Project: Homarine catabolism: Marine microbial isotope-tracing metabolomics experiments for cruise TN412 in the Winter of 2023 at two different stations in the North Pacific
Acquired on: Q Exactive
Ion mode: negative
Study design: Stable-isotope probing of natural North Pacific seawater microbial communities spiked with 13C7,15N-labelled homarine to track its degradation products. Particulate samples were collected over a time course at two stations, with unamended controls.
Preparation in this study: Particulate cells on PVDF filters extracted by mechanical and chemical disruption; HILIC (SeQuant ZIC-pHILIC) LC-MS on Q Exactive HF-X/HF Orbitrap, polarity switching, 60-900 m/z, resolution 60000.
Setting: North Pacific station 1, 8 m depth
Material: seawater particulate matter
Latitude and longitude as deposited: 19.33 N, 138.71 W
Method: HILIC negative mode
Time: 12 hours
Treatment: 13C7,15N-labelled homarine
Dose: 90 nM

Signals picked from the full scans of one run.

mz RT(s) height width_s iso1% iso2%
180.077 191 5.0e4 51 - -
152.082 191 4.5e4 21 - -
105.032 191 4.1e4 8 - -
66.009 192 4.5e5 17 - -
98.035 192 1.3e5 11 - -
223.073 192 5.5e4 32 - -
154.061 192 5.3e4 11 - -
80.024 192 4.9e4 15 - -
125.035 193 1.6e5 41 - -
150.030 194 7.4e4 9 - -
215.105 194 6.7e4 9 - -
241.084 194 6.3e4 22 - -
179.093 194 5.7e4 34 - -
187.098 194 5.1e4 55 - -
103.029 194 5.0e4 49 - -
112.039 194 4.6e4 32 - -
128.034 194 4.0e4 15 - -
126.066 194 4.0e4 7 - -
95.975 195 5.0e4 32 - -
158.055 195 4.7e4 9 - -
252.100 195 4.6e4 33 - -
131.061 196 5.8e4 17 - -
182.047 196 5.7e4 40 - -
192.089 196 4.8e4 12 - -
110.071 196 4.8e4 52 - -
148.070 197 4.3e4 33 - -
124.051 198 3.4e5 8 - -
119.060 198 2.7e5 10 - -
230.105 198 9.5e4 23 - -
189.089 198 6.6e4 50 - -
257.116 198 6.2e4 7 - -
158.035 198 4.9e4 40 - -
117.928 198 4.8e4 27 - -
214.109 198 4.6e4 6 - -
61.003 198 2.0e5 7 - -
166.062 198 9.6e4 28 - -
269.116 198 4.1e4 24 - -
185.046 200 4.8e4 17 - -
127.003 200 4.7e4 18 - -
158.072 202 1.4e5 27 - -
200.057 202 8.4e4 43 - -
473.283 202 4.0e4 6 - -
87.008 203 4.7e4 13 - -
226.932 203 4.1e4 12 - -
61.017 204 1.3e5 8 - -
215.118 204 5.5e4 10 - -
93.028 205 7.6e4 25 - -
224.094 205 7.6e4 33 - -
105.032 205 6.4e4 11 - -
61.036 205 5.3e4 6 - -
126.066 205 5.2e4 8 - -
115.039 205 4.3e4 19 - -
238.128 206 4.2e4 28 - -
283.265 207 4.5e5 411 - -
242.105 207 7.8e4 48 - -
131.060 207 7.0e4 19 - -
179.057 208 8.1e4 41 - -
164.057 208 5.7e4 46 - -
180.077 208 5.0e4 13 - -
110.071 208 4.2e4 7 - -
134.054 209 6.3e4 15 - -
129.055 209 4.4e4 31 - -
214.081 209 1.4e5 20 - -
199.170 209 4.9e4 9 - -
99.055 209 4.2e4 17 - -
241.084 210 5.5e4 8 - -
151.039 211 5.3e4 27 - -
293.176 212 6.6e4 110 - -
377.983 212 5.9e4 35 - -
215.010 212 4.8e4 19 - -
82.029 213 5.2e5 9 - -
96.056 213 3.5e5 23 - -
149.054 213 6.5e4 26 - -
255.100 213 6.4e4 83 - -
172.070 213 6.1e4 18 - -
251.105 213 4.5e4 9 - -
214.109 213 4.0e4 12 - -
61.036 214 5.7e4 10 - -
80.916 214 4.8e4 21 - -
114.935 217 6.7e4 18 - -
97.003 217 6.2e4 11 - -
108.044 217 5.4e4 42 - -
212.018 217 4.9e4 63 - -
257.116 217 4.3e4 4 - -
61.027 218 6.7e4 16 - -
184.007 218 4.3e4 49 - -
95.975 219 5.2e4 29 - -
187.081 220 6.2e4 7 - -
165.041 220 4.5e4 17 - -
61.017 220 2.1e5 5 - -
265.130 220 1.1e5 20 - -
71.013 221 6.4e4 20 - -
197.083 221 5.3e4 23 - -
241.085 221 4.7e4 12 - -
61.002 222 1.8e5 4 - -
272.019 224 6.5e4 45 - -
192.089 224 5.9e4 5 - -
159.031 225 8.0e4 12 - -
126.030 225 5.9e4 13 - -
132.019 225 5.7e4 27 - -
160.070 225 4.9e4 47 - -
215.104 225 4.2e4 6 - -
80.024 225 4.1e4 24 - -
61.001 226 4.1e5 9 - -
473.283 226 5.8e4 49 - -
76.003 226 5.5e4 23 - -
85.040 227 8.5e4 10 - -
112.039 227 6.5e4 17 - -
89.023 227 5.2e4 26 - -
73.016 227 4.5e4 19 - -
133.991 228 1.1e5 15 - -
257.116 229 4.5e4 14 - -
99.055 230 4.9e4 18 - -
61.002 231 1.5e5 6 - -
178.073 231 5.4e4 83 - -
83.043 231 5.0e4 49 - -
205.073 231 4.4e4 9 - -
249.098 231 4.3e4 31 - -
172.051 233 4.0e4 16 - -
185.046 234 4.8e4 10 - -
180.077 234 4.6e4 17 - -
97.051 234 4.2e4 9 - -
215.069 235 4.3e4 8 - -
214.082 236 1.2e5 11 - -
182.047 236 4.9e4 24 - -
68.024 237 5.2e4 14 - -
506.833 237 4.1e4 13 - -
176.046 240 4.7e4 19 - -
151.039 240 4.7e4 28 - -
132.039 240 4.7e4 45 - -
61.017 241 2.1e5 9 - -
249.970 241 1.5e5 320 - -
188.082 242 5.4e4 9 - -
129.055 242 4.5e4 20 - -
61.003 245 1.1e5 5 - -
89.023 245 6.0e4 43 - -
122.035 246 4.9e5 68 - -
108.019 246 3.2e5 10 - -
149.046 246 3.1e5 24 - -
172.062 246 3.0e5 10 - -
89.013 246 2.6e5 44 - -
225.089 246 2.0e5 9 - -
133.040 246 1.9e5 10 - -
127.050 246 1.3e5 7 - -
135.030 246 1.3e5 6 - -
174.067 246 1.2e5 8 - -
119.035 246 1.2e5 7 - -
166.062 246 1.2e5 6 - -
100.039 246 1.1e5 20 - -
146.054 246 1.1e5 47 - -
117.020 246 1.0e5 10 - -
187.073 246 9.6e4 8 - -
61.005 246 7.4e4 6 - -
191.057 246 7.2e4 14 - -
179.093 246 6.4e4 16 - -
149.054 246 6.1e4 78 - -
76.003 246 6.0e4 86 - -
129.045 246 5.9e4 9 - -
187.081 246 5.7e4 24 - -
132.019 246 5.6e4 32 - -
103.029 246 5.6e4 20 - -
136.990 246 5.4e4 17 - -
151.070 246 5.1e4 33 - -
164.057 246 5.0e4 18 - -
207.088 246 4.9e4 6 - -
131.061 246 4.7e4 11 - -
170.072 246 4.5e4 16 - -
192.089 246 4.4e4 16 - -
116.034 246 4.3e4 6 - -
71.013 246 4.1e4 7 - -
199.098 246 4.1e4 12 - -
181.052 246 4.0e4 6 - -
137.035 247 1.9e5 41 - -
107.037 247 1.6e5 96 - -
61.017 247 1.1e5 22 - -
176.082 247 9.5e4 6 - -
61.036 247 8.5e4 39 - -
197.083 247 6.3e4 13 - -
160.070 247 6.1e4 76 - -
251.105 247 5.7e4 27 - -
172.051 247 5.1e4 11 - -
257.115 247 4.5e4 4 - -
93.045 248 1.3e5 41 - -
170.047 248 7.1e4 11 - -
151.051 248 6.3e4 11 - -
242.105 248 6.1e4 13 - -
180.077 248 5.5e4 15 - -
152.082 248 4.4e4 29 - -
143.035 249 8.8e4 13 - -
149.071 249 5.1e4 28 - -
108.032 249 4.5e4 16 - -
95.975 250 4.0e4 5 - -
144.975 251 6.0e4 59 - -
66.017 253 6.4e4 22 - -
68.024 253 4.8e4 7 - -
73.016 254 5.6e4 20 - -
146.024 255 4.4e4 26 - -
226.074 256 4.6e4 23 - -
377.983 256 4.2e4 11 - -
61.001 257 3.4e5 9 - -
